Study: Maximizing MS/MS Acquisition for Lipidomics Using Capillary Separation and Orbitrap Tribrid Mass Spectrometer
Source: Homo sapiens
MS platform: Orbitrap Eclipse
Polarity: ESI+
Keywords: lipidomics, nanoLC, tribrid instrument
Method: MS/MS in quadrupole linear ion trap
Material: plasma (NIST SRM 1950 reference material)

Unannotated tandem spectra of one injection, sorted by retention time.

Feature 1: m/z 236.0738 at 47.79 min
{"mz": [219.0150, 218.1980, 190.0450, 180.1190, 178.9861, 150.9961, 140.8741, 135.0380, 106.8810, 104.9250, 104.1070, 102.1340, 94.9141, 76.9791, 58.9960, 58.0210, 56.9660, 55.9170],
 "intensity": [1.00, 0.15, 0.12, 0.88, 0.25, 0.08, 0.47, 0.13, 0.10, 0.13, 0.22, 0.33, 0.55, 0.11, 0.18, 0.20, 0.92, 0.20]}

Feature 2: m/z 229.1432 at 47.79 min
{"mz": [150.9920, 115.0101, 114.0980, 100.0490, 88.0611, 69.0021, 54.9670],
 "intensity": [0.04, 0.07, 0.10, 1.00, 0.07, 0.15, 0.05]}

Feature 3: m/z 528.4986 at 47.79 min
{"mz": [511.4650, 410.9660, 184.0741, 103.1411, 102.1031, 86.1100, 84.9850],
 "intensity": [0.05, 0.04, 0.36, 0.19, 1.00, 0.03, 0.04]}

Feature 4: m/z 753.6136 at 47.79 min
{"mz": [570.5671, 186.1300, 185.1010, 184.0540],
 "intensity": [0.06, 0.11, 0.17, 1.00]}

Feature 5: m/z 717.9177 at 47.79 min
{"mz": [607.9590, 593.8980, 580.9171, 566.7950, 565.9750, 544.8560, 524.1490, 523.8420, 512.9260, 495.8690, 485.9550, 484.8460, 470.8090, 443.7640, 428.7141, 426.6540, 400.7370, 384.6591],
 "intensity": [0.66, 0.31, 0.55, 0.29, 0.39, 0.31, 0.28, 0.45, 1.00, 0.36, 0.51, 0.33, 0.75, 0.35, 1.00, 0.25, 0.39, 0.34]}

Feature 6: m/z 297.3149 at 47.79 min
{"mz": [283.2780, 282.8790, 229.0311, 226.9870, 226.0980, 225.0670, 181.1661, 121.0901, 93.0990, 90.9680, 83.0220, 81.0050, 72.9870, 71.0221, 69.0680, 58.9450, 56.9381, 54.9280],
 "intensity": [0.09, 0.07, 0.20, 1.00, 0.16, 0.42, 0.07, 0.07, 0.07, 0.15, 0.10, 0.18, 0.29, 0.13, 0.21, 0.07, 0.28, 0.40]}

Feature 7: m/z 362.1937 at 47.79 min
{"mz": [345.1610, 344.0191, 334.2280, 333.8980, 327.8521, 319.9060, 276.1240, 249.9761, 226.2110, 220.8630, 205.1800, 142.9610, 142.1671, 129.1040, 115.0271, 98.9781, 88.0491, 73.9360],
 "intensity": [0.68, 0.82, 0.94, 0.46, 0.44, 0.35, 0.41, 0.57, 0.41, 0.34, 0.63, 0.35, 0.53, 0.50, 0.36, 0.42, 1.00, 0.54]}

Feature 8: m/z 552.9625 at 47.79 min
{"mz": [510.9360, 468.8640, 426.8000, 384.8351, 383.7050, 356.7810],
 "intensity": [0.22, 0.42, 0.66, 1.00, 0.06, 0.31]}

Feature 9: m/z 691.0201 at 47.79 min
{"mz": [630.9620, 553.9630, 548.9510, 521.8400, 510.8850, 507.0500, 479.8190, 465.0581, 464.6931, 446.2801, 438.7310, 429.0510, 422.7730, 399.0110, 394.9880, 380.6740, 369.2480, 356.7921],
 "intensity": [0.32, 0.54, 1.00, 0.34, 0.39, 0.71, 0.54, 0.35, 0.36, 0.33, 0.38, 0.51, 0.62, 0.52, 0.39, 0.43, 0.86, 0.29]}

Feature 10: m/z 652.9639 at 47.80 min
{"mz": [588.0030, 556.0950, 555.7720, 532.0200, 529.3351, 528.7491, 517.8671, 514.0310, 486.1631, 471.7951, 467.1941, 430.1350, 429.7260, 429.4090, 429.0900, 388.2631, 387.6670, 357.8571],
 "intensity": [0.18, 1.00, 0.60, 0.17, 0.16, 0.48, 0.18, 0.55, 0.17, 0.33, 0.34, 0.25, 0.21, 0.23, 0.22, 0.16, 0.47, 0.20]}

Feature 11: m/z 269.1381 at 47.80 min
{"mz": [252.1230, 228.0961, 209.7740, 198.9810, 158.0820, 138.1711, 107.0960, 100.0590, 99.0841, 88.1220, 85.0551, 83.9900, 83.1100, 71.0990, 68.9391, 56.9661, 55.9140, 55.0040],
 "intensity": [0.06, 0.15, 0.07, 0.04, 0.22, 0.05, 0.06, 0.52, 1.00, 0.16, 0.08, 0.05, 0.11, 0.15, 0.06, 0.30, 0.10, 0.16]}

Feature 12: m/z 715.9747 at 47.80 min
{"mz": [607.0180, 592.9451, 580.0250, 565.7080, 564.9921, 543.8011, 515.9100, 511.8360, 483.8990, 469.8640, 468.8200, 442.9530, 428.0140, 427.7010, 426.7710, 399.7841, 384.7650, 357.8280],
 "intensity": [0.51, 0.30, 0.84, 0.22, 0.45, 0.48, 0.47, 1.00, 0.23, 0.72, 0.34, 0.22, 0.27, 0.44, 0.33, 0.27, 0.38, 0.40]}

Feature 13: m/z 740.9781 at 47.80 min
{"mz": [618.0990, 617.6851, 614.0440, 541.0251, 536.0291, 535.4250, 520.7960, 509.3091, 508.7950, 496.8950, 494.0150, 493.5871, 467.1380, 409.8270, 404.4841, 267.1990, 185.0390, 183.9270],
 "intensity": [0.58, 0.92, 0.27, 0.17, 0.79, 0.19, 0.14, 0.17, 0.47, 0.15, 0.19, 0.23, 0.58, 0.53, 0.17, 0.24, 0.66, 1.00]}

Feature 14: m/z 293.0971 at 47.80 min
{"mz": [251.1331, 221.0841, 209.1121, 196.9291, 175.0590, 163.1730, 149.0091, 139.1710, 134.9420, 123.0400, 111.0640, 109.1400, 100.9601, 95.0180, 71.0931, 69.0170, 59.0340, 57.0390],
 "intensity": [0.05, 0.04, 0.04, 0.17, 0.05, 0.07, 0.24, 0.04, 0.04, 1.00, 0.06, 0.04, 0.89, 0.05, 0.05, 0.04, 0.11, 0.10]}

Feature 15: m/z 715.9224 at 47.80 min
{"mz": [606.0130, 591.9891, 578.8740, 565.0850, 542.9590, 536.9601, 521.9130, 514.7841, 510.9530, 483.8151, 468.7970, 441.7730, 426.7500, 425.6750, 400.3980, 399.8180, 384.7810, 356.7910],
 "intensity": [0.34, 0.18, 0.58, 0.14, 0.44, 0.15, 0.23, 0.46, 1.00, 0.36, 0.77, 0.30, 0.97, 0.14, 0.14, 0.25, 0.91, 0.30]}

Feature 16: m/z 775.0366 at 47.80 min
{"mz": [714.9730, 605.0450, 590.7921, 577.9670, 551.9440, 541.8910, 525.9170, 513.8231, 509.8971, 483.2790, 482.7810, 467.8091, 440.9410, 425.8120, 399.7100, 383.6640, 355.8061, 315.3250],
 "intensity": [0.40, 0.37, 0.17, 0.50, 0.14, 0.50, 0.20, 0.21, 0.67, 0.11, 0.22, 0.32, 0.13, 0.40, 0.17, 0.31, 0.13, 1.00]}

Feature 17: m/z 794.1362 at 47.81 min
{"mz": [583.2010, 582.8281, 551.0640, 508.6620, 482.0811, 473.5230, 467.7860, 447.6730, 441.9671, 184.0520, 102.0441],
 "intensity": [0.04, 0.06, 0.31, 0.05, 0.03, 0.04, 0.04, 0.05, 0.05, 0.45, 1.00]}

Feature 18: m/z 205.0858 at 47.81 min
{"mz": [187.9301, 177.9251, 163.9020, 150.0371, 148.9650, 146.1410, 135.1410, 132.9700, 125.1081, 124.0000, 122.1420, 121.0320, 119.0130, 108.0040, 107.0171, 88.0090, 71.0780, 69.0050],
 "intensity": [0.18, 0.86, 0.19, 1.00, 0.50, 0.22, 0.36, 0.84, 0.26, 0.33, 0.42, 0.17, 0.35, 0.15, 0.18, 0.22, 0.17, 0.32]}

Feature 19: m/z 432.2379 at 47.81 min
{"mz": [414.7731, 413.8771, 361.9411, 361.0851, 345.8000, 253.9851, 167.0440, 158.8330, 134.9930, 128.9831, 127.0130, 123.0271, 119.1251, 102.1091, 99.0870, 87.9611, 81.1051, 73.0021],
 "intensity": [0.05, 0.04, 0.16, 0.05, 0.04, 0.05, 0.05, 0.06, 0.48, 0.08, 0.06, 0.05, 1.00, 0.17, 0.07, 0.07, 0.05, 0.07]}

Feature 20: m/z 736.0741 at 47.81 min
{"mz": [657.7191, 652.0991, 641.4410, 620.5890, 556.8380, 551.9760, 544.8091, 524.7160, 512.8281, 511.6721, 509.7421, 471.9510, 443.7010, 397.7320, 125.0410, 102.1241, 88.1091, 74.0830],
 "intensity": [0.07, 0.05, 0.05, 0.06, 0.04, 0.13, 0.07, 0.04, 0.08, 0.05, 0.09, 0.05, 0.05, 0.05, 0.05, 1.00, 0.20, 0.18]}

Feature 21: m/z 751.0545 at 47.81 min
{"mz": [697.7380, 689.8460, 672.5090, 645.1581, 633.1940, 606.0040, 593.8440, 559.5071, 552.7571, 546.7170, 537.3240, 495.2260, 494.8630, 487.0941, 424.4751, 423.9560, 294.0590, 231.9100],
 "intensity": [0.52, 0.56, 0.67, 1.00, 0.65, 0.61, 0.82, 0.51, 0.91, 0.74, 0.55, 0.50, 0.77, 0.54, 0.55, 0.49, 0.78, 0.87]}

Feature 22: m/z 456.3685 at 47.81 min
{"mz": [406.7050, 356.7130, 330.3050, 306.1450, 295.1591, 231.2591, 215.2050, 177.1270, 166.9961, 131.1250, 102.1091, 95.0690, 88.1140, 74.0690, 56.9901],
 "intensity": [0.07, 0.05, 0.03, 0.05, 0.03, 0.06, 0.03, 0.03, 0.05, 0.04, 1.00, 0.04, 0.09, 0.14, 0.04]}

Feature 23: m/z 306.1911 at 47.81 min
{"mz": [288.3160, 164.0050, 112.1171, 111.0190, 99.0620, 89.0471, 88.0520, 73.0250],
 "intensity": [0.06, 0.03, 0.05, 0.04, 1.00, 0.03, 0.20, 0.06]}

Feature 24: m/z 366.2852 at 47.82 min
{"mz": [349.1150, 348.2830, 331.3810, 312.7320, 306.2381, 222.8620, 157.0401, 115.1040, 107.0640, 102.0810, 101.0560, 97.0721, 95.0300, 88.1171, 82.9891, 69.0320, 58.9930, 57.0350],
 "intensity": [0.13, 0.14, 0.09, 0.09, 0.09, 0.09, 0.24, 0.28, 0.09, 0.18, 0.48, 0.33, 0.10, 1.00, 0.13, 0.19, 0.44, 0.53]}

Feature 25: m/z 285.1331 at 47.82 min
{"mz": [268.9980, 257.1211, 243.0090, 160.9590, 144.1280, 143.0830, 142.1380, 125.1000, 99.0500, 97.0430, 95.0161, 89.0471, 88.0791, 71.1040, 68.9451, 62.9100, 57.0101, 54.9720],
 "intensity": [0.68, 0.18, 0.18, 0.17, 1.00, 0.74, 0.87, 0.19, 0.72, 0.25, 0.34, 0.32, 0.70, 0.45, 0.21, 0.26, 0.48, 0.45]}

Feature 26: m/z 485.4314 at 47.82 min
{"mz": [467.2600, 438.4790, 429.2520, 373.8090, 373.4230, 357.7421, 357.1170, 356.6750, 325.3250, 324.2180, 284.9410, 243.0730, 202.0701, 183.9630, 123.0480, 102.1011, 100.9260, 58.9600],
 "intensity": [0.10, 0.08, 0.07, 0.35, 0.14, 0.27, 0.16, 0.07, 0.12, 0.08, 0.08, 0.07, 0.50, 0.08, 0.11, 0.86, 0.10, 1.00]}

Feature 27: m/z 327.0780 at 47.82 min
{"mz": [244.0020, 239.0130, 238.2430, 234.1661, 232.9200, 226.9621, 225.0910, 221.0040, 164.0190, 154.1170, 123.0650, 102.1281, 98.9350, 97.0960, 91.0440, 88.0251, 72.9690, 56.9320],
 "intensity": [0.04, 1.00, 0.08, 0.08, 0.04, 0.05, 0.32, 0.81, 0.04, 0.04, 0.04, 0.12, 0.20, 0.04, 0.08, 0.06, 0.16, 0.08]}

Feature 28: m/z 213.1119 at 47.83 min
{"mz": [185.2311, 171.1681, 157.1160, 153.1091, 141.0650, 126.0250, 123.1181, 111.0141, 107.0440, 99.1141, 97.0810, 95.0230, 93.0750, 82.9620, 81.0240, 69.0830, 66.9130, 57.0121],
 "intensity": [0.29, 0.22, 0.50, 0.20, 0.29, 0.36, 0.27, 0.31, 0.23, 0.65, 0.31, 0.23, 0.22, 0.23, 0.20, 1.00, 0.20, 0.64]}

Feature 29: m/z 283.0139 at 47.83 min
{"mz": [142.0150, 88.1161, 54.9631],
 "intensity": [1.00, 0.36, 0.10]}

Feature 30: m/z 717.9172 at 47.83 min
{"mz": [658.9540, 608.9480, 582.0200, 545.8970, 524.7451, 518.0201, 513.8771, 471.7390, 443.6891, 429.7930, 428.8841, 424.8000, 419.1160, 385.6910, 384.8150, 356.6571, 184.0771, 88.0510],
 "intensity": [0.57, 0.57, 0.29, 0.26, 0.39, 0.27, 0.63, 0.46, 0.48, 0.40, 0.31, 0.25, 0.29, 0.28, 0.43, 0.26, 1.00, 0.50]}

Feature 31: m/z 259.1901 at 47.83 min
{"mz": [241.2280, 217.0371, 149.0300, 147.0081, 135.0410, 133.0620, 129.0441, 122.9850, 121.1510, 111.0870, 107.0970, 105.0710, 101.0520, 98.9950, 83.0520, 71.0310, 57.0040, 55.0011],
 "intensity": [0.57, 0.39, 0.49, 0.65, 0.41, 0.44, 0.39, 1.00, 0.32, 0.51, 0.39, 0.23, 0.43, 0.41, 0.41, 0.25, 0.71, 0.42]}

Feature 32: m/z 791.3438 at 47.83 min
{"mz": [775.2620, 774.6510, 622.2570, 609.3920, 549.4930, 549.0240, 456.2070, 420.7751, 413.4871, 396.2801, 315.3220, 184.1391, 183.8100, 141.9470, 134.0260, 121.0691, 86.0010, 81.0530],
 "intensity": [0.37, 0.08, 0.05, 0.06, 0.05, 0.12, 0.08, 0.05, 0.05, 0.07, 0.85, 1.00, 0.12, 0.05, 0.05, 0.10, 0.05, 0.05]}

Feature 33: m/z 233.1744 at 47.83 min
{"mz": [205.0520, 178.0240, 177.0150, 173.1191, 162.8780, 159.1300, 149.0430, 145.1100, 135.0040, 123.0280, 109.0060, 107.1031, 105.1180, 95.0310, 83.0901, 69.0991, 58.9480, 56.9621],
 "intensity": [0.45, 0.25, 0.65, 0.30, 0.30, 0.22, 0.21, 0.19, 0.40, 0.20, 0.30, 0.34, 0.24, 0.25, 0.30, 0.38, 0.34, 1.00]}

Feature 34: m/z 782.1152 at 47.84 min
{"mz": [586.8890, 554.9340, 185.1150, 184.0130, 86.0730],
 "intensity": [0.03, 0.11, 0.09, 1.00, 0.04]}

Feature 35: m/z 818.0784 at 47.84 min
{"mz": [799.7940, 758.3481, 651.3350, 626.0620, 584.8420, 553.0630, 551.9620, 510.9040, 495.6831, 469.0681, 468.5330, 449.2771, 357.0640, 299.3201, 186.0491, 185.0500, 184.0770, 167.1351],
 "intensity": [0.21, 0.30, 0.22, 0.22, 0.29, 1.00, 0.23, 0.59, 0.27, 0.34, 0.27, 0.33, 0.28, 0.35, 0.36, 0.41, 0.82, 0.26]}

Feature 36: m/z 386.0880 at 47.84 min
{"mz": [357.8340, 300.1371, 296.0500, 240.0580, 239.2440, 238.9400, 227.9500, 227.0990, 226.1030, 225.0450, 221.9700, 221.0461, 167.0720, 150.0390, 149.0501, 91.1281, 74.0090, 72.9690],
 "intensity": [1.00, 0.16, 0.13, 0.29, 0.12, 0.13, 0.11, 0.15, 0.82, 0.59, 0.34, 0.23, 0.14, 0.11, 0.16, 0.18, 0.14, 0.16]}

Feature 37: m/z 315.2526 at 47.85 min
{"mz": [225.9020, 203.1171, 185.1450, 159.0600, 151.0370, 149.9200, 149.0260, 139.1270, 121.1060, 111.1181, 97.0350, 93.0930, 91.9940, 91.0480, 81.1010, 71.0660, 68.9980, 56.9190],
 "intensity": [0.18, 0.93, 0.28, 0.14, 0.13, 0.14, 0.38, 1.00, 0.58, 0.17, 0.20, 0.18, 0.34, 0.48, 0.31, 0.30, 0.16, 0.34]}

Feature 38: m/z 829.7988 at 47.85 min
{"mz": [770.5751, 571.0801, 570.5710, 523.5190, 225.2160, 184.1090, 146.8671, 97.0570, 84.9701],
 "intensity": [0.04, 0.03, 1.00, 0.36, 0.06, 0.20, 0.03, 0.03, 0.03]}

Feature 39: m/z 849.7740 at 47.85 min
{"mz": [666.6661, 604.6990, 603.5560, 578.5330, 577.5590, 576.6310, 575.5320, 552.6580, 551.5160, 550.5900, 549.4620, 458.3360, 184.9390, 184.0851, 135.1561, 97.1320, 95.1160, 80.9780],
 "intensity": [0.11, 0.10, 0.05, 0.33, 0.18, 1.00, 0.24, 0.30, 0.25, 0.64, 0.31, 0.06, 0.05, 0.06, 0.08, 0.05, 0.14, 0.09]}

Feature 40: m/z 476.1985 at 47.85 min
{"mz": [372.1250, 371.0580, 302.0910, 301.0350, 299.9481, 298.0630, 297.0010, 242.1281, 239.1521, 228.0461, 227.1501, 224.0461, 222.9430, 221.9891, 168.0891, 166.8530, 142.0420, 88.0660],
 "intensity": [0.72, 0.37, 0.70, 0.38, 0.48, 0.56, 0.41, 0.57, 0.37, 0.37, 0.68, 0.32, 0.32, 0.41, 0.46, 0.38, 1.00, 0.70]}

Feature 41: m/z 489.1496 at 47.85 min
{"mz": [419.1430, 418.7050, 411.2840, 410.9770, 400.8570, 393.0951, 328.3951, 325.7371, 166.8950, 140.9921, 135.0410, 123.1040, 105.0590, 102.1421, 88.9640, 88.0660, 74.9480, 73.9340],
 "intensity": [0.33, 0.19, 0.29, 0.45, 0.20, 0.16, 0.22, 0.12, 0.15, 0.18, 0.14, 1.00, 0.82, 0.13, 0.14, 0.36, 0.17, 0.45]}

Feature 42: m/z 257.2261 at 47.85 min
{"mz": [228.9280, 215.0931, 211.0970, 183.0690, 160.9601, 147.1320, 142.0761, 133.1460, 121.0620, 109.1360, 108.1430, 105.0421, 95.0910, 85.0441, 81.0120, 71.0881, 68.9310, 54.9161],
 "intensity": [0.33, 0.41, 0.48, 0.40, 0.42, 0.53, 0.66, 0.43, 0.41, 0.59, 0.39, 0.39, 1.00, 0.46, 0.75, 0.53, 0.63, 0.42]}

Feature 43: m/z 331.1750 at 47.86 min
{"mz": [270.8900, 228.8530, 224.2170, 203.0880, 176.9160, 149.1251, 137.0660, 109.0470, 108.0000, 102.0340, 99.0321, 92.0750, 90.9990, 88.0240, 73.0060, 71.1011, 69.0860, 57.0030],
 "intensity": [0.11, 0.08, 0.05, 0.05, 0.07, 0.07, 0.05, 0.07, 0.07, 0.05, 1.00, 0.07, 0.05, 0.06, 0.07, 0.14, 0.07, 0.15]}

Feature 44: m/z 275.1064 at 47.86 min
{"mz": [257.1501, 229.1931, 217.0340, 201.1320, 198.8201, 197.0060, 172.9790, 137.0620, 135.0760, 122.9230, 120.9420, 109.0441, 107.1140, 104.9400, 89.0221, 82.9620, 80.9840, 56.9650],
 "intensity": [0.44, 0.08, 0.11, 0.13, 0.09, 0.33, 0.10, 0.09, 0.13, 0.13, 0.09, 0.11, 0.12, 1.00, 0.11, 0.10, 0.10, 0.13]}

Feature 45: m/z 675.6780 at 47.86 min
{"mz": [552.0220, 524.8220, 509.9100, 482.7490, 467.8960, 440.8190, 425.7860, 399.6591, 398.8651, 398.3871, 383.7810, 382.8140, 369.3240, 355.7961, 184.0560, 175.1440, 147.1210, 135.0950],
 "intensity": [0.78, 0.37, 0.59, 0.16, 0.42, 0.16, 0.53, 0.15, 0.14, 0.08, 0.59, 0.08, 1.00, 0.20, 0.23, 0.09, 0.18, 0.09]}

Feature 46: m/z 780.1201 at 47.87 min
{"mz": [721.4841, 719.9820, 597.4070, 583.0580, 575.6000, 555.7880, 550.9921, 546.8430, 524.0560, 523.7170, 515.1270, 508.8110, 466.8730, 382.8970, 184.0780, 146.8390, 102.0600, 85.9720],
 "intensity": [0.28, 0.13, 1.00, 0.33, 0.21, 0.09, 0.45, 0.09, 0.24, 0.09, 0.16, 0.14, 0.09, 0.09, 0.84, 0.24, 0.17, 0.19]}

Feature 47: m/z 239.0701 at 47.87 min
{"mz": [221.1391, 193.1910, 182.9981, 168.9430, 165.0830, 163.0150, 137.0620, 133.0700, 123.1060, 121.1071, 109.0920, 105.0491, 90.9960, 89.1030, 72.9400, 71.0370, 58.8970, 56.9520],
 "intensity": [1.00, 0.11, 0.10, 0.07, 0.08, 0.09, 0.11, 0.14, 0.15, 0.07, 0.09, 0.20, 0.55, 0.34, 0.45, 0.14, 0.11, 0.24]}

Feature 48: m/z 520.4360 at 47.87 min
{"mz": [502.2060, 383.3130, 346.0670, 300.0461, 238.9431, 220.9951, 184.1470, 183.8310, 159.0191, 131.1211, 104.0851, 102.0400, 74.0541, 60.0360],
 "intensity": [0.07, 0.03, 0.03, 0.04, 0.04, 0.06, 0.40, 0.22, 0.04, 0.03, 0.29, 1.00, 0.06, 0.05]}

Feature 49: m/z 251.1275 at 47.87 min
{"mz": [233.0990, 191.1301, 152.9090, 149.0280, 120.1061, 105.0240, 98.9520, 95.0381, 58.9400, 56.9390],
 "intensity": [0.10, 0.04, 0.05, 0.26, 0.08, 0.04, 0.19, 0.10, 1.00, 0.10]}

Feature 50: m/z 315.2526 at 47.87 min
{"mz": [227.2541, 216.0290, 204.1320, 140.0601, 139.0220, 122.0750, 121.0800, 102.1390, 96.9720, 95.0540, 91.9321, 84.9801, 83.0750, 81.1070, 70.9810, 56.9570, 56.0070, 54.9690],
 "intensity": [0.22, 0.34, 0.87, 0.53, 0.67, 0.44, 0.38, 0.59, 0.24, 0.24, 0.24, 0.35, 0.23, 0.26, 0.34, 1.00, 0.29, 0.45]}

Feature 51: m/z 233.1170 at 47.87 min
{"mz": [217.1930, 215.1131, 191.0761, 187.2100, 178.0420, 177.0491, 175.1001, 172.9881, 163.0130, 161.0260, 159.0331, 121.0170, 107.0571, 105.0040, 95.0770, 69.0020, 58.9291, 56.8970],
 "intensity": [0.21, 0.21, 0.25, 0.22, 0.21, 0.52, 0.21, 0.25, 0.25, 0.32, 0.25, 0.34, 0.43, 0.20, 0.22, 0.35, 0.30, 1.00]}

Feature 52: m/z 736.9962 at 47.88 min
{"mz": [718.9001, 658.8160, 584.8250, 574.2330, 555.2960, 553.0200, 528.8130, 525.9230, 511.1701, 510.7280, 469.0530, 468.7390, 426.8890, 384.7390, 356.8680, 102.1100, 87.9790, 74.0540],
 "intensity": [0.16, 0.21, 0.23, 0.11, 0.11, 0.71, 0.11, 0.33, 0.11, 0.14, 0.15, 0.11, 0.27, 0.26, 0.14, 1.00, 0.15, 0.26]}

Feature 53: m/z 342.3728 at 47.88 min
{"mz": [325.9491, 205.8191, 162.9010, 159.0420, 102.1310, 100.0750, 99.0570, 91.0361, 88.0070, 85.0931, 83.0721, 82.0471, 74.1040, 72.9700, 71.0480, 69.0120, 56.9091, 54.9330],
 "intensity": [0.09, 0.07, 0.07, 0.06, 0.21, 0.34, 1.00, 0.27, 0.19, 0.18, 0.17, 0.09, 0.08, 0.27, 0.27, 0.08, 0.38, 0.18]}

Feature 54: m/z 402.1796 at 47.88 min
{"mz": [363.3311, 362.9641, 302.0591, 301.0490, 298.0370, 240.9520, 240.0290, 227.9720, 226.8860, 226.1011, 224.8410, 223.9350, 223.0380, 222.2010, 148.9581, 102.0410, 70.9700, 56.9900],
 "intensity": [0.18, 0.39, 0.26, 0.27, 0.80, 0.29, 0.23, 0.42, 0.53, 0.36, 0.26, 0.47, 0.22, 0.18, 1.00, 0.24, 0.61, 0.52]}

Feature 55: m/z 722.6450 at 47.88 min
{"mz": [706.6301, 624.4280, 607.1430, 598.5100, 582.0080, 555.5840, 551.3560, 547.4260, 529.8880, 526.9830, 499.2440, 353.1340, 327.8361, 184.2150, 183.8780, 102.1380, 81.0311, 73.9340],
 "intensity": [0.10, 0.16, 0.10, 0.17, 0.13, 0.09, 0.12, 0.09, 0.09, 0.13, 0.13, 0.12, 0.20, 0.13, 0.14, 0.29, 0.11, 1.00]}

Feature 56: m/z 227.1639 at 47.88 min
{"mz": [83.0851, 73.0350, 54.9771],
 "intensity": [0.51, 0.21, 1.00]}

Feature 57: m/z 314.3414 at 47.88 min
{"mz": [225.9360, 225.1181, 153.0500, 149.9860, 148.9980, 99.1070, 92.0991, 91.0281, 81.0411, 79.0281, 56.9700, 54.9330],
 "intensity": [0.09, 0.87, 0.04, 0.31, 0.46, 0.13, 0.56, 1.00, 0.44, 0.06, 0.08, 0.78]}

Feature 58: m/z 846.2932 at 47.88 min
{"mz": [787.3990, 745.0580, 722.6010, 619.8951, 606.1850, 602.0450, 571.0230, 547.4680, 529.8720, 354.9831, 295.0731, 254.8381, 239.1301, 225.0531, 221.0580, 183.8700, 166.8630, 162.0521],
 "intensity": [0.20, 0.18, 0.17, 0.12, 0.18, 0.24, 0.19, 0.15, 0.14, 0.32, 0.54, 0.13, 0.27, 1.00, 0.54, 0.28, 0.27, 0.19]}

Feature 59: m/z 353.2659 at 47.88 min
{"mz": [335.2561, 311.1001, 232.9280, 213.0881, 162.0690, 111.0170, 109.1430, 102.1240, 100.0261, 99.0820, 97.0450, 95.0041, 83.0280, 80.9940, 71.0570, 68.9471, 56.9320, 54.9140],
 "intensity": [0.30, 0.13, 0.11, 0.16, 0.12, 0.21, 0.16, 0.15, 0.49, 1.00, 0.26, 0.16, 0.34, 0.20, 0.26, 0.19, 0.17, 0.17]}

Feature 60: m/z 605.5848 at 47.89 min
{"mz": [570.5781, 521.8560, 346.2350, 299.2390, 267.2301, 265.0611, 149.0700, 134.9990, 123.1520, 121.0321, 109.1170, 97.1260, 95.0711, 83.0770, 81.0800, 71.1011, 69.0630, 66.9500],
 "intensity": [1.00, 0.28, 0.61, 0.77, 0.14, 0.28, 0.22, 0.21, 0.15, 0.21, 0.58, 0.52, 0.47, 0.31, 0.22, 0.14, 0.32, 0.27]}
